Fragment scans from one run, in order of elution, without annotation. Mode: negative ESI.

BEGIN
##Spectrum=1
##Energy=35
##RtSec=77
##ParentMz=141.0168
mass;height
59.0135;100.0
END

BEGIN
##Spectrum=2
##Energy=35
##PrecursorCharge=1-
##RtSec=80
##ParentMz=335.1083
mass;height
59.0133;85.9
107.0970;77.2
118.9601;73.3
123.9048;71.6
159.9442;82.2
203.9466;81.1
204.8219;76.7
273.8054;100.0
319.3941;84.9
END

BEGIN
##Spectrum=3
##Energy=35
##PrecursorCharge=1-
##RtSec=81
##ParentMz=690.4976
mass;height
78.9587;6.7
140.0114;10.2
196.0377;4.8
227.2010;6.6
253.2169;100.0
254.2203;98.0
255.2339;97.5
256.2361;37.7
257.2390;12.3
452.2786;4.2
453.2811;4.0
690.4996;41.7
END

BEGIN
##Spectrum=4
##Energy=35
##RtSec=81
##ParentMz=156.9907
mass;height
59.0135;100.0
END

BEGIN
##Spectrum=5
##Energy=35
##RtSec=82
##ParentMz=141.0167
mass;height
59.0135;100.0
END

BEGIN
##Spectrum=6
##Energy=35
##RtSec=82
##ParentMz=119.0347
mass;height
59.0135;100.0
END

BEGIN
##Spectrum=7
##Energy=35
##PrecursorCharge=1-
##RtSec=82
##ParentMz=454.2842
mass;height
59.0133;5.0
78.9586;13.2
140.0112;4.1
196.0374;11.0
255.2328;69.7
256.2359;100.0
257.2389;92.8
454.2834;46.1
END

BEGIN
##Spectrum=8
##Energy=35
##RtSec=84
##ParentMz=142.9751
mass;height
59.0135;100.0
80.9165;4.5
END

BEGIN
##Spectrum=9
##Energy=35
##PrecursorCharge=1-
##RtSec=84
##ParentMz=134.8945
mass;height
56.9702;6.6
59.0133;6.7
76.0320;5.3
90.9721;5.9
99.9254;52.2
134.8941;100.0
END

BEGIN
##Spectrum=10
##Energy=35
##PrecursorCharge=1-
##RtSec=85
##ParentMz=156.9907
mass;height
59.0135;100.0
END

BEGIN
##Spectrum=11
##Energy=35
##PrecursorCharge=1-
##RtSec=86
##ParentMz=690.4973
mass;height
78.9584;5.3
108.9014;6.1
140.0114;8.2
150.9956;4.9
227.2011;8.9
253.2171;72.2
254.2204;77.8
255.2335;100.0
256.2356;24.4
331.8372;4.2
453.2809;6.4
506.8237;4.5
581.7422;4.1
677.2767;4.5
690.4999;33.9
END

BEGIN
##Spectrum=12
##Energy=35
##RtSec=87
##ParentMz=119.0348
mass;height
59.0135;100.0
END

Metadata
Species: Vibrio cholerae
Mass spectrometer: Thermo Fusion Orbitrap
Material: bacterial cells
Method: hilic neg
Strain: N16961 background
Dataset: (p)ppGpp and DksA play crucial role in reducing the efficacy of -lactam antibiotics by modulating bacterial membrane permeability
